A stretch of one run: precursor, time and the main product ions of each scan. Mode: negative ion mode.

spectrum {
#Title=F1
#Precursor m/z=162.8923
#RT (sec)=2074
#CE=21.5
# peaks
> 162.892 / 999
> 71.060 / 54
> 119.049 / 36
> 118.991 / 31
> 106.009 / 9
}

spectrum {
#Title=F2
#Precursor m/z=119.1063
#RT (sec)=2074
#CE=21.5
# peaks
> 61.987 / 999
> 100.925 / 322
> 113.941 / 261
}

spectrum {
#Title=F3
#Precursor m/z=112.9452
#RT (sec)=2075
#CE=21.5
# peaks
> 68.994 / 999
}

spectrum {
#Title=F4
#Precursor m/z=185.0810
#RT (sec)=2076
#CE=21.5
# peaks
> 156.894 / 999
> 140.899 / 652
> 141.091 / 625
> 185.081 / 471
> 125.096 / 175
> 123.080 / 83
> 97.064 / 61
}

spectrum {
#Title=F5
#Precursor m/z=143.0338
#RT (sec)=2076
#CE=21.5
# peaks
> 99.043 / 999
> 113.925 / 932
> 119.070 / 731
> 61.987 / 669
}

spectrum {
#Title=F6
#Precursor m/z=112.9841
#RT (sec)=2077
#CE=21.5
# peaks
> 68.994 / 999
> 112.984 / 89
}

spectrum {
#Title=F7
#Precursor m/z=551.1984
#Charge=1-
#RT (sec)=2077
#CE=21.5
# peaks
> 112.984 / 999
> 68.994 / 108
}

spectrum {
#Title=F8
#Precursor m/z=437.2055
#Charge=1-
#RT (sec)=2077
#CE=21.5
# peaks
> 112.984 / 999
> 68.994 / 97
}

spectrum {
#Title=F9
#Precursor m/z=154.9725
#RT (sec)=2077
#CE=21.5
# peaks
> 112.984 / 999
> 60.986 / 264
> 68.994 / 181
> 58.990 / 112
}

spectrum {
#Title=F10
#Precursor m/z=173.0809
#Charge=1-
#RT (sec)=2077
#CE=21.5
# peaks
> 173.081 / 999
> 111.080 / 582
> 112.984 / 70
> 59.012 / 66
> 129.055 / 44
> 156.894 / 44
> 155.886 / 43
> 127.111 / 42
> 129.091 / 42
> 78.953 / 35
> 112.084 / 30
> 155.070 / 24
> 129.878 / 24
}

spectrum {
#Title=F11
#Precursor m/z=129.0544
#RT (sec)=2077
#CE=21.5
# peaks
> 85.028 / 999
> 101.023 / 419
> 129.054 / 319
}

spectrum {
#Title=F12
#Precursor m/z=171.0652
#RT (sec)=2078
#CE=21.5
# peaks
> 112.984 / 999
> 127.075 / 907
> 76.956 / 485
> 171.065 / 384
> 74.960 / 339
> 109.064 / 114
> 127.111 / 100
> 102.955 / 99
> 68.994 / 89
> 127.038 / 81
> 87.987 / 57
> 84.930 / 54
> 79.035 / 52
}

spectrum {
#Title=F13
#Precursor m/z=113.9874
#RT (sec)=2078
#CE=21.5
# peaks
> 68.994 / 999
> 69.998 / 883
> 113.988 / 214
> 59.049 / 65
> 57.033 / 47
}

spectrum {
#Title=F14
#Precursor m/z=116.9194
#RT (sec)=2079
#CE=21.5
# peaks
> 99.924 / 999
> 73.028 / 513
> 71.010 / 180
> 100.924 / 71
> 71.049 / 59
}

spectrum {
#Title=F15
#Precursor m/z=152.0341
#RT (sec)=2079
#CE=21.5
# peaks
> 152.034 / 999
> 108.044 / 59
> 78.957 / 38
> 122.036 / 37
> 109.028 / 30
> 71.900 / 23
}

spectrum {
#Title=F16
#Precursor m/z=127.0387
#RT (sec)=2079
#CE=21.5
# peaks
> 83.048 / 999
> 127.039 / 710
> 60.992 / 261
> 76.949 / 237
> 67.947 / 225
> 120.911 / 216
}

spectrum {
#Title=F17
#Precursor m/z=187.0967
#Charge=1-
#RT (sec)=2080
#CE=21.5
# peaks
> 187.097 / 999
> 125.096 / 500
> 159.893 / 204
> 158.892 / 149
> 143.898 / 133
> 142.897 / 105
> 99.924 / 35
> 126.099 / 32
> 116.927 / 25
> 115.919 / 23
> 169.086 / 23
}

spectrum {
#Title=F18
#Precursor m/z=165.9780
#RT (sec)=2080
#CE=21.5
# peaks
> 165.978 / 999
> 114.126 / 14
}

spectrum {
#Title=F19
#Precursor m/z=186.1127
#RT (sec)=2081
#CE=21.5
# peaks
> 186.113 / 999
> 125.096 / 540
> 158.892 / 169
> 142.897 / 132
> 59.012 / 27
> 112.984 / 26
> 142.095 / 22
}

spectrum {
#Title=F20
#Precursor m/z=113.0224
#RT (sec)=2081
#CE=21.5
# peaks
> 68.994 / 999
}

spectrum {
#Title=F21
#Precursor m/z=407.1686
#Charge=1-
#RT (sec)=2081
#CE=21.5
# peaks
> 112.984 / 999
> 68.994 / 82
}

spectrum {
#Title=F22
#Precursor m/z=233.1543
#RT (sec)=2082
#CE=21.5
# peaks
> 233.153 / 999
> 201.940 / 267
> 200.939 / 236
> 138.999 / 219
> 112.984 / 79
> 159.893 / 73
> 158.892 / 67
> 157.884 / 64
> 188.942 / 52
> 200.866 / 34
> 159.065 / 34
> 201.864 / 27
> 158.883 / 25
> 83.049 / 21
}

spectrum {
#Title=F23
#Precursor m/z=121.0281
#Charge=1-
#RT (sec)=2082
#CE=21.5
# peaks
> 121.028 / 999
> 94.028 / 59
> 61.987 / 26
> 87.936 / 24
> 111.865 / 24
}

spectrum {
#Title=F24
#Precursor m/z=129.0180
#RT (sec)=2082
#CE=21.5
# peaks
> 85.028 / 999
> 129.018 / 620
> 61.987 / 239
> 101.023 / 183
> 90.047 / 140
}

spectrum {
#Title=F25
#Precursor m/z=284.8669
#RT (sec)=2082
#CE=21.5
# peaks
> 252.877 / 999
> 112.984 / 113
> 158.889 / 98
}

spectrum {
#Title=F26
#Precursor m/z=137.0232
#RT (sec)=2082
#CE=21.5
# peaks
> 137.023 / 999
> 93.033 / 952
> 108.020 / 285
> 93.044 / 184
}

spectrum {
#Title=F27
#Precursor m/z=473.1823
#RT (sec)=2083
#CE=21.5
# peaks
> 112.984 / 999
> 68.994 / 111
> 371.009 / 48
> 346.044 / 45
> 289.731 / 41
}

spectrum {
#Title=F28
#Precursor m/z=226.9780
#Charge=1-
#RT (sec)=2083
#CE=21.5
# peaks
> 112.984 / 999
> 68.994 / 85
}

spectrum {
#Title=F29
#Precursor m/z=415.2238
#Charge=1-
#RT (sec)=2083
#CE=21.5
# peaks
> 212.911 / 999
> 112.984 / 997
> 82.947 / 965
> 264.883 / 865
> 152.033 / 863
> 78.952 / 777
}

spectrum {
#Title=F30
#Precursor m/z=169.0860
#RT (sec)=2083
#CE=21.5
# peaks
> 125.096 / 999
> 69.008 / 615
> 169.086 / 377
> 69.013 / 236
> 125.059 / 122
> 97.064 / 103
> 71.049 / 79
}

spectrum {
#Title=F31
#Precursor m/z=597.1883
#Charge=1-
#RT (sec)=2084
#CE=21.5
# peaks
> 158.974 / 999
> 115.919 / 464
> 100.932 / 202
> 112.984 / 148
}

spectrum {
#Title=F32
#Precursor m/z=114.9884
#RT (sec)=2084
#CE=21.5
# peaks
> 68.994 / 999
> 99.924 / 319
> 71.097 / 172
> 71.012 / 82
> 114.989 / 79
> 71.049 / 47
> 97.930 / 42
}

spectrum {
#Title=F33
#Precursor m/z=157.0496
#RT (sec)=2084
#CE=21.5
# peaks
> 113.925 / 999
> 98.938 / 454
> 113.059 / 441
> 89.023 / 400
> 157.049 / 228
> 99.924 / 83
> 95.049 / 58
> 113.095 / 55
> 97.064 / 43
}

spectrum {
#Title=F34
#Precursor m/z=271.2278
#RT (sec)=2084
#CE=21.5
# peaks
> 271.228 / 999
> 112.984 / 991
}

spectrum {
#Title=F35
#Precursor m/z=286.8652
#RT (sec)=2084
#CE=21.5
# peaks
> 254.875 / 999
> 112.984 / 194
> 160.888 / 82
}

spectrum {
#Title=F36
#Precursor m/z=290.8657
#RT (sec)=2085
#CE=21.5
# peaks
> 258.876 / 999
> 164.888 / 112
}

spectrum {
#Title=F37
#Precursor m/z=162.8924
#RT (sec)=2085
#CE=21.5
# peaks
> 162.892 / 999
> 71.029 / 62
> 119.049 / 42
> 118.991 / 38
> 119.013 / 11
> 73.951 / 10
}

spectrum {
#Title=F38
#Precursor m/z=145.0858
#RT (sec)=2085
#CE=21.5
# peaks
> 115.919 / 999
> 101.059 / 355
> 100.932 / 343
> 145.086 / 322
> 83.049 / 298
> 99.080 / 226
> 116.919 / 105
> 116.927 / 59
}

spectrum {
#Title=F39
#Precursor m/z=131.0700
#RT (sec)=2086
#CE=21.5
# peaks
> 131.070 / 999
> 87.044 / 965
> 85.064 / 382
> 99.924 / 226
> 113.925 / 217
> 84.017 / 119
}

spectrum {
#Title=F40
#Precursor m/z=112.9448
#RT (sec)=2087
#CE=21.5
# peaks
> 68.994 / 999
}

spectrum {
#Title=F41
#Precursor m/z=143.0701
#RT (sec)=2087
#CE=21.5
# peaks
> 143.071 / 999
> 113.925 / 748
> 99.044 / 746
> 71.017 / 556
> 62.041 / 505
> 50.969 / 495
}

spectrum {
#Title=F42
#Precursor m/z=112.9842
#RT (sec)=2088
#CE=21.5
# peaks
> 68.994 / 999
> 112.984 / 106
}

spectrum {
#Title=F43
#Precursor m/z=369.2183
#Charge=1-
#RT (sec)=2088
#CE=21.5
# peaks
> 295.181 / 999
> 233.165 / 635
> 232.985 / 311
> 71.061 / 242
> 112.984 / 70
> 249.729 / 47
> 234.948 / 44
}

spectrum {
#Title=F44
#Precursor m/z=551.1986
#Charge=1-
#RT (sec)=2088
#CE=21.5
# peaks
> 112.984 / 999
> 68.994 / 110
}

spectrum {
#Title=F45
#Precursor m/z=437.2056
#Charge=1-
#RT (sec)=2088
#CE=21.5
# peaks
> 112.984 / 999
> 68.994 / 85
}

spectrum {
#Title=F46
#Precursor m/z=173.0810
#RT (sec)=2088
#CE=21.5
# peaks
> 173.081 / 999
> 111.080 / 489
> 112.984 / 97
> 156.894 / 78
> 129.091 / 60
> 59.012 / 58
> 78.953 / 44
> 155.886 / 38
> 127.111 / 34
> 76.957 / 30
> 112.084 / 28
> 133.062 / 23
> 85.064 / 22
> 75.018 / 21
}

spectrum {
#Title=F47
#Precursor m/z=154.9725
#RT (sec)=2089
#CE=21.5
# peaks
> 112.984 / 999
> 60.986 / 260
> 68.994 / 191
> 58.990 / 126
> 70.079 / 50
}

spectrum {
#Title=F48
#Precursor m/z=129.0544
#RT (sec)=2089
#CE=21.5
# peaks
> 85.028 / 999
> 61.987 / 355
> 129.054 / 340
> 101.023 / 309
> 108.129 / 201
> 53.954 / 191
> 100.085 / 172
> 54.935 / 172
}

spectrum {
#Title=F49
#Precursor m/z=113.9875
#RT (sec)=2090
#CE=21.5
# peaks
> 68.994 / 999
> 69.998 / 874
> 113.988 / 165
> 59.049 / 53
}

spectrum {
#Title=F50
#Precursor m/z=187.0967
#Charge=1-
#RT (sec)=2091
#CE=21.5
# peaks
> 187.097 / 999
> 125.096 / 523
> 159.893 / 201
> 158.892 / 158
> 143.898 / 146
> 142.897 / 94
> 126.099 / 29
> 99.924 / 27
> 169.086 / 24
> 116.927 / 24
}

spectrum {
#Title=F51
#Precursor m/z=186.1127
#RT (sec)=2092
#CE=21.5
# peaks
> 186.113 / 999
> 125.096 / 617
> 158.892 / 218
> 142.897 / 135
> 112.983 / 25
> 142.094 / 25
}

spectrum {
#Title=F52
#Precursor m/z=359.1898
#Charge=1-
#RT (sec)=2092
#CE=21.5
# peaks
> 70.946 / 999
> 233.165 / 695
> 112.984 / 536
> 295.181 / 293
> 222.880 / 216
> 326.146 / 180
> 51.910 / 164
}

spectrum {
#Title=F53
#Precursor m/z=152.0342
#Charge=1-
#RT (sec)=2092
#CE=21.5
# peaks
> 152.034 / 999
> 71.010 / 139
> 108.044 / 59
> 122.036 / 29
}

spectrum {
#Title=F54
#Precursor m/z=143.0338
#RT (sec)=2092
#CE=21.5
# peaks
> 99.044 / 999
> 93.889 / 775
}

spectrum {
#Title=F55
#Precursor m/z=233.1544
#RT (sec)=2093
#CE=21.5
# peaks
> 233.152 / 999
> 200.939 / 253
> 201.940 / 245
> 138.999 / 239
> 112.984 / 88
> 159.893 / 74
> 157.884 / 65
> 188.942 / 63
> 158.892 / 59
> 159.065 / 30
> 200.866 / 28
> 137.003 / 25
> 97.064 / 21
> 158.883 / 21
}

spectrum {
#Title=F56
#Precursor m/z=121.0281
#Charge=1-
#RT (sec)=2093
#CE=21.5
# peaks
> 121.028 / 999
> 70.157 / 117
> 70.162 / 94
> 94.028 / 64
> 57.396 / 24
> 119.425 / 23
> 76.150 / 21
> 52.711 / 21
> 109.384 / 18
}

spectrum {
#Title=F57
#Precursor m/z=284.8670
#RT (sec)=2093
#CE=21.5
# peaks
> 252.877 / 999
> 158.889 / 119
> 112.984 / 107
> 284.868 / 50
}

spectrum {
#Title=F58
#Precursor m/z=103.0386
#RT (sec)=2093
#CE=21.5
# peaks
> 57.033 / 999
> 59.049 / 239
> 103.039 / 236
> 100.925 / 51
}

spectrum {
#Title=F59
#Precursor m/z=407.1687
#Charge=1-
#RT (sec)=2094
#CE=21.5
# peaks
> 112.984 / 999
> 68.994 / 99
}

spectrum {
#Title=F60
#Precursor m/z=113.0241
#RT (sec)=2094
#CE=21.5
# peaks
> 68.994 / 999
}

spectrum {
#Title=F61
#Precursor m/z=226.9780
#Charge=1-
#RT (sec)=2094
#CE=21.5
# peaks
> 112.984 / 999
> 68.994 / 84
}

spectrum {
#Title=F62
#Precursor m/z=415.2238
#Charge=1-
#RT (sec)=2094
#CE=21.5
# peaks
> 112.984 / 999
> 213.910 / 830
> 212.911 / 825
> 402.221 / 569
> 211.181 / 514
> 111.859 / 468
> 240.201 / 442
> 145.897 / 430
}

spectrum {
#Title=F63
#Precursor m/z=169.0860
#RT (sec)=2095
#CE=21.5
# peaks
> 125.096 / 999
> 169.086 / 432
> 125.059 / 86
> 97.064 / 81
> 71.049 / 50
}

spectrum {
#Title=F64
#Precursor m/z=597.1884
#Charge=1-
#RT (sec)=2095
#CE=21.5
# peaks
> 158.974 / 999
> 115.919 / 465
> 100.932 / 196
> 112.984 / 161
> 70.904 / 128
}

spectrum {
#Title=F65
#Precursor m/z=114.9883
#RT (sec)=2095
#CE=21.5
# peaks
> 68.994 / 999
> 99.924 / 387
> 71.012 / 105
> 97.930 / 105
> 114.989 / 89
> 69.998 / 63
> 72.044 / 41
}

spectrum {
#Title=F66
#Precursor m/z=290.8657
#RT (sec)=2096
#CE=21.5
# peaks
> 258.876 / 999
> 164.888 / 90
}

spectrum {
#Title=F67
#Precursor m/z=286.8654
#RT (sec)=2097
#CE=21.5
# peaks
> 254.875 / 999
> 69.942 / 330
> 112.984 / 177
> 160.888 / 82
}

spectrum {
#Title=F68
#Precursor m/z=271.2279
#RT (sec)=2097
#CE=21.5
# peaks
> 271.228 / 999
> 112.984 / 966
}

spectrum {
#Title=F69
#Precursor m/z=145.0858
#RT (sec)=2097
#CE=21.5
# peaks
> 115.919 / 999
> 83.049 / 409
> 101.059 / 398
> 100.932 / 386
> 145.086 / 371
> 99.080 / 204
> 71.095 / 199
> 116.919 / 128
> 99.924 / 57
> 101.932 / 49
> 116.927 / 47
> 126.159 / 43
}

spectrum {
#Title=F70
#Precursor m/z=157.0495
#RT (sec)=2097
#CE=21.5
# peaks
> 113.925 / 999
> 113.059 / 540
> 89.023 / 373
> 98.938 / 366
> 157.050 / 224
> 111.007 / 55
}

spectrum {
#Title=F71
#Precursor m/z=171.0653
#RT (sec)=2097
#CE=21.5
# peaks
> 112.984 / 999
> 127.075 / 811
> 171.065 / 395
> 76.956 / 379
> 74.960 / 293
> 102.955 / 127
> 109.065 / 111
> 126.880 / 74
> 68.994 / 73
> 111.080 / 63
> 83.048 / 63
> 126.137 / 58
> 127.038 / 56
}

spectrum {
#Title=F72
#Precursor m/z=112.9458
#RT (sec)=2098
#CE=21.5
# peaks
> 68.994 / 999
}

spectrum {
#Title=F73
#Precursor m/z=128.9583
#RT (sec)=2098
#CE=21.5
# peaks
> 85.028 / 999
> 101.023 / 401
> 108.108 / 180
}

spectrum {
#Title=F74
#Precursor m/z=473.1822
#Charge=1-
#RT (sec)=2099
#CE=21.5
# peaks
> 112.984 / 999
> 68.994 / 103
}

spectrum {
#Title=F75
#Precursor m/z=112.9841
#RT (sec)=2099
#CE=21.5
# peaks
> 68.994 / 999
> 112.984 / 97
}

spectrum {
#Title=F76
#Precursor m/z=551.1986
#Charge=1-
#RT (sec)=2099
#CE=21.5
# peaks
> 112.984 / 999
> 68.994 / 108
}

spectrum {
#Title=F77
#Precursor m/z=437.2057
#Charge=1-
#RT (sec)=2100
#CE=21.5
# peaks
> 112.984 / 999
> 68.994 / 100
}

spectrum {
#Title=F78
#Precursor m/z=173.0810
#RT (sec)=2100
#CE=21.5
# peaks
> 173.081 / 999
> 111.080 / 562
> 112.984 / 94
> 59.012 / 58
> 129.090 / 53
> 78.953 / 50
> 156.894 / 49
> 129.055 / 42
> 155.886 / 32
> 127.112 / 26
}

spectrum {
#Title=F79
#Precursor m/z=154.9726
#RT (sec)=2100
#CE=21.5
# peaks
> 112.984 / 999
> 60.986 / 302
> 68.994 / 191
> 58.990 / 131
> 71.097 / 41
}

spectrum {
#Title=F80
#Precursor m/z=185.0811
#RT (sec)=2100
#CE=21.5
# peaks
> 156.894 / 999
> 141.091 / 645
> 140.899 / 582
> 185.081 / 388
> 125.096 / 197
> 123.079 / 55
> 141.055 / 41
}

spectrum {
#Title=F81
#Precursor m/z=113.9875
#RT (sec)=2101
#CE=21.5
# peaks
> 68.994 / 999
> 69.998 / 825
> 113.987 / 136
> 59.049 / 51
}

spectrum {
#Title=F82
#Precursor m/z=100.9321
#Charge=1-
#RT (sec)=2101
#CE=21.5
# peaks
> 100.932 / 999
> 57.033 / 36
> 60.041 / 24
}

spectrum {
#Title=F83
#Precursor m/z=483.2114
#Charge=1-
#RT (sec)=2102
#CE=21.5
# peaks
> 158.974 / 999
> 112.984 / 624
> 115.919 / 335
> 100.932 / 186
> 124.061 / 127
> 244.789 / 117
}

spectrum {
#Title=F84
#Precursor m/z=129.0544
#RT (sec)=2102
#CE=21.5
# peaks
> 85.028 / 999
> 129.054 / 378
> 101.023 / 334
> 127.161 / 200
}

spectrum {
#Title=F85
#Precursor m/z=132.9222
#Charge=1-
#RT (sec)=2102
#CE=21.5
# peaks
> 115.919 / 999
> 132.922 / 211
> 116.919 / 50
> 100.932 / 45
}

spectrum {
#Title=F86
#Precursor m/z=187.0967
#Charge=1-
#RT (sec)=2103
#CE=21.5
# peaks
> 187.097 / 999
> 125.096 / 515
> 159.893 / 218
> 158.892 / 161
> 143.898 / 127
> 142.897 / 107
> 99.924 / 34
> 126.099 / 29
> 59.012 / 22
}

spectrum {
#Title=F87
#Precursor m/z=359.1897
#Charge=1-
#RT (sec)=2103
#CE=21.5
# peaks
> 233.165 / 999
> 295.182 / 465
> 112.984 / 359
> 255.715 / 253
> 77.042 / 244
> 150.825 / 234
> 133.088 / 224
}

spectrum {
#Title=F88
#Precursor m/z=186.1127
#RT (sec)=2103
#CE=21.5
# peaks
> 186.113 / 999
> 125.096 / 580
> 158.892 / 214
> 142.897 / 128
> 70.947 / 96
> 112.984 / 30
> 142.094 / 27
}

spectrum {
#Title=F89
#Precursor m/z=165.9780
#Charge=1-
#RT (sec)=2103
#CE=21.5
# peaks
> 165.978 / 999
> 122.060 / 23
> 134.006 / 16
> 152.081 / 14
> 112.070 / 13
}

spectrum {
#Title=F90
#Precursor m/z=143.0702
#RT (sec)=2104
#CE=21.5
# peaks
> 71.015 / 999
> 71.010 / 975
> 113.925 / 554
> 143.070 / 450
> 113.059 / 370
> 70.016 / 342
> 50.925 / 322
}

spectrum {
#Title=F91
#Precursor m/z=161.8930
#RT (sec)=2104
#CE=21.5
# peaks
> 161.895 / 999
> 100.924 / 50
> 118.028 / 45
> 125.872 / 42
> 119.049 / 38
> 138.085 / 28
}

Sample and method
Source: Solanum lycopersicum
Acquired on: Thermo Q Exactive Plus Orbitrap
Method: C30 reversed phase, negative mode
Treatment: hypoxia (48 h waterlogging)
Strain: Moneymaker
Extract: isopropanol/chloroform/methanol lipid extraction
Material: roots
Run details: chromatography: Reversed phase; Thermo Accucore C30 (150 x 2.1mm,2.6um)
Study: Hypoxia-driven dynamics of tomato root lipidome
